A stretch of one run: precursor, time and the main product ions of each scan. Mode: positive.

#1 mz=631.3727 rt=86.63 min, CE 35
<316.225, 100>

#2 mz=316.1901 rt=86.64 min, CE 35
<135.047, 18> <136.028, 12> <188.038, 5> <194.035, 11> <195.165, 18> <202.006, 8> <213.106, 18> <214.130, 45> <231.090, 31> <232.052, 100>

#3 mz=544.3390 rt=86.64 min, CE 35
<184.071, 16> <483.496, 2> <484.111, 25> <526.459, 100>

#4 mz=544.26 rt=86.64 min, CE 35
<183.993, 16> <484.113, 31> <526.413, 100>

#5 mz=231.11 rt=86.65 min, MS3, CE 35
<183.026, 5> <187.098, 12> <201.135, 3> <203.078, 10> <213.025, 100>

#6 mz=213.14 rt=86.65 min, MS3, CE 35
<134.962, 5> <155.050, 21> <164.902, 3> <183.115, 100> <185.119, 10>

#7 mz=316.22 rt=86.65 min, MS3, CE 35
<134.950, 22> <154.248, 3> <183.276, 3> <189.073, 3> <194.186, 21> <201.054, 14> <213.148, 54> <218.203, 3> <231.133, 100> <286.250, 6>

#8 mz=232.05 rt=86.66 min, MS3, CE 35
<183.212, 4> <184.120, 5> <187.294, 3> <188.252, 4> <202.033, 8> <204.042, 12> <214.110, 100>

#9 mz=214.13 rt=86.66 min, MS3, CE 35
<156.203, 12> <166.054, 4> <182.853, 2> <184.127, 100> <186.140, 10>

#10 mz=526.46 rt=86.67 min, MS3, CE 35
<145.677, 7> <171.156, 4> <180.937, 100> <183.860, 4> <187.081, 4> <201.104, 5> <222.114, 6> <235.115, 14> <287.204, 7> <467.378, 59>

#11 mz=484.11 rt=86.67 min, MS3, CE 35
<177.104, 3> <193.010, 59> <284.843, 4> <305.955, 3> <360.549, 3> <371.123, 100>

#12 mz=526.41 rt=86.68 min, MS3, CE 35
<156.844, 16> <166.136, 6> <180.966, 100> <215.212, 11> <233.419, 7> <235.101, 8> <260.439, 9> <269.248, 50> <293.189, 8> <467.228, 15>

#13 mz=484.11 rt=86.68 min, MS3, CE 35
<164.970, 5> <193.040, 63> <338.390, 3> <370.965, 100>

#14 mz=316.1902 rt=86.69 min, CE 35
<112.016, 3> <135.007, 26> <183.048, 4> <187.158, 7> <194.104, 24> <201.077, 7> <203.130, 3> <213.167, 47> <231.129, 100> <286.298, 5>

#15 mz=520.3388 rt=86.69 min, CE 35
<183.985, 65> <502.427, 100>

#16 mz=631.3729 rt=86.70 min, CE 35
<316.231, 100>

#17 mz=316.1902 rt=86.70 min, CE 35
<135.016, 18> <136.003, 17> <194.174, 12> <195.231, 17> <202.033, 7> <213.096, 22> <214.082, 56> <231.028, 45> <232.063, 100> <287.269, 9>

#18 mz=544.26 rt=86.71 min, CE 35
<184.101, 12> <484.104, 23> <526.467, 100>

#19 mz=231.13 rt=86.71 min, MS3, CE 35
<135.096, 4> <183.021, 6> <185.007, 2> <187.064, 6> <188.966, 3> <201.119, 9> <203.142, 10> <213.073, 100>

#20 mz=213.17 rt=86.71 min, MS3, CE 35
<135.175, 3> <141.825, 3> <155.003, 13> <165.215, 11> <183.025, 100> <185.008, 9>

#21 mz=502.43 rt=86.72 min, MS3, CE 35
<289.503, 2> <301.238, 2> <307.512, 4> <443.316, 100>

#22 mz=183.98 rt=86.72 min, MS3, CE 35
<59.931, 9> <86.003, 100> <124.824, 32> <166.031, 4>

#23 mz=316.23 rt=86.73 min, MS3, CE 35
<134.964, 27> <154.010, 2> <187.156, 4> <188.967, 4> <194.193, 18> <201.055, 8> <213.023, 43> <231.061, 100> <286.120, 7>

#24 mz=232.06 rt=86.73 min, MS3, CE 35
<184.138, 4> <187.234, 2> <188.178, 9> <202.237, 5> <204.106, 4> <214.124, 100>

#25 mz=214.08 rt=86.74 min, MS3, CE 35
<135.835, 10> <155.026, 3> <156.127, 34> <166.067, 2> <168.089, 2> <183.164, 19> <184.074, 100> <186.098, 12>

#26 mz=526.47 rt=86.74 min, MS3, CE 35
<159.278, 4> <175.225, 12> <181.107, 100> <185.093, 5> <199.112, 8> <201.126, 10> <213.232, 8> <269.285, 32> <439.409, 4> <467.444, 36>

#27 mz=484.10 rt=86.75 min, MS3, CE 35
<176.988, 6> <192.915, 51> <305.663, 3> <371.030, 100> <451.531, 3>

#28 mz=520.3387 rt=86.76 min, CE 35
<183.992, 81> <502.429, 100>

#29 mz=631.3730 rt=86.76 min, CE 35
<316.311, 100>

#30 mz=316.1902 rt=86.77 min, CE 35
<135.066, 24> <136.060, 10> <188.060, 5> <194.133, 15> <195.206, 16> <202.082, 8> <213.098, 26> <214.062, 45> <231.063, 43> <232.080, 100>

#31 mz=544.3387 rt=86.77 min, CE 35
<183.955, 17> <526.397, 100> <527.375, 32>

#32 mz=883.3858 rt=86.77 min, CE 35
<393.230, 11> <453.096, 100> <484.520, 3> <598.475, 4> <600.384, 2> <653.180, 3> <782.952, 2> <823.628, 4> <865.760, 3>

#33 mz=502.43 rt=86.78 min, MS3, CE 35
<443.297, 100>

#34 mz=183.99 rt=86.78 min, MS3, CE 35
<59.971, 5> <86.001, 100> <104.054, 2> <124.937, 46> <165.905, 7>

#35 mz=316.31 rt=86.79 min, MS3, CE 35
<111.895, 2> <134.981, 29> <183.222, 4> <187.062, 8> <188.929, 4> <194.011, 13> <201.116, 15> <213.104, 41> <231.135, 100> <286.473, 5>

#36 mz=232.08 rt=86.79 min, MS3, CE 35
<149.917, 2> <174.084, 4> <183.941, 4> <188.081, 10> <201.996, 4> <204.102, 9> <214.151, 100>

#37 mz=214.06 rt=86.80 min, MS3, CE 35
<135.926, 4> <155.066, 8> <155.945, 7> <183.100, 20> <184.027, 100> <185.141, 7> <186.039, 17>

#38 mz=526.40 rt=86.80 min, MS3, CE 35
<161.246, 4> <162.862, 6> <164.993, 5> <173.318, 5> <181.099, 100> <198.878, 6> <234.860, 6> <269.385, 34> <287.255, 6> <467.401, 20>

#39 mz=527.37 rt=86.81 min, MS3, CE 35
<171.156, 19> <180.911, 100> <186.270, 12> <198.914, 17> <223.085, 10> <236.102, 8> <269.212, 14> <270.468, 35> <468.474, 49> <509.246, 12>

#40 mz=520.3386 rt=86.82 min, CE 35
<184.000, 82> <502.412, 100>

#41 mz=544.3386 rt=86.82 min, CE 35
<184.098, 13> <485.104, 2> <526.375, 100> <527.405, 34>

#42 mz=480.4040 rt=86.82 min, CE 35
<149.177, 9> <175.050, 8> <189.057, 7> <203.182, 9> <207.011, 9> <217.217, 10> <255.053, 12> <301.316, 20> <319.326, 26> <339.345, 100>

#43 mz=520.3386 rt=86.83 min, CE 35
<183.977, 91> <185.101, 12> <502.434, 100> <503.428, 77>

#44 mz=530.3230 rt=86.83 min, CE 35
<389.323, 100> <512.354, 5>

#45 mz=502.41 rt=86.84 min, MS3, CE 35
<163.065, 2> <307.522, 3> <443.293, 100>

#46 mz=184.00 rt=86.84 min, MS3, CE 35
<59.900, 5> <85.980, 100> <124.878, 34> <166.175, 7>

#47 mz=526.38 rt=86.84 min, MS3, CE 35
<166.075, 9> <172.842, 6> <181.018, 100> <212.352, 7> <227.548, 7> <241.148, 9> <269.173, 31> <429.363, 10> <441.511, 9> <467.357, 43>

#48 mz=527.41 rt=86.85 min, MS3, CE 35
<166.140, 26> <171.063, 10> <180.966, 100> <181.959, 31> <190.035, 36> <204.172, 16> <209.252, 20> <270.402, 25> <308.490, 19> <468.558, 74>

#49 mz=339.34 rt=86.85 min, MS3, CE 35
<109.075, 6> <121.034, 15> <149.073, 39> <150.971, 20> <161.090, 15> <237.348, 55> <241.169, 8> <265.393, 100>

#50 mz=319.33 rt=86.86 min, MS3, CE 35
<123.117, 32> <149.043, 25> <150.976, 10> <301.332, 100>

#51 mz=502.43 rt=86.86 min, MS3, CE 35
<161.116, 2> <166.211, 3> <263.196, 4> <264.339, 5> <307.528, 3> <308.257, 3> <443.356, 100> <444.289, 67>

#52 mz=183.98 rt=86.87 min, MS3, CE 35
<60.001, 15> <85.959, 100> <124.855, 33> <166.086, 6>

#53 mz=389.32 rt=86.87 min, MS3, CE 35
<130.974, 71> <145.072, 96> <163.036, 61> <177.094, 71> <185.151, 70> <189.108, 65> <198.993, 69> <203.264, 70> <297.340, 100> <315.383, 70>

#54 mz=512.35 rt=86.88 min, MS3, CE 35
<179.115, 15> <214.381, 7> <315.338, 23> <341.646, 11> <358.573, 6> <387.154, 11> <388.410, 15> <427.565, 17> <469.264, 100> <494.434, 16>

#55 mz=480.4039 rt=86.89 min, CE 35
<156.980, 31> <175.190, 19> <181.160, 24> <227.247, 20> <255.160, 21> <281.011, 24> <301.288, 42> <319.378, 55> <324.997, 19> <339.349, 100>

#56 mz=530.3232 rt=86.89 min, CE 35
<389.323, 100> <512.274, 5>

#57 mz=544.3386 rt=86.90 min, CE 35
<183.959, 17> <526.394, 100> <527.449, 33>

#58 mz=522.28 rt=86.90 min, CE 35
<184.013, 17> <185.170, 3> <245.275, 3> <337.352, 20> <417.204, 11> <503.594, 50> <504.327, 100>

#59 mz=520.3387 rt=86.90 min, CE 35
<184.077, 61> <185.133, 10> <502.405, 29> <503.404, 100>

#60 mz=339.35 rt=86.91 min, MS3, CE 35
<106.826, 10> <112.181, 58> <121.033, 50> <135.297, 100> <163.000, 16> <234.921, 24> <237.275, 17> <247.494, 37> <268.981, 28>

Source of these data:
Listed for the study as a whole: food metagenome, blank sample
MS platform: LTQ-FT (Thermo Fisher Scientific)
This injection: food: Pork sausage Vienna; organism: food metagenome
Data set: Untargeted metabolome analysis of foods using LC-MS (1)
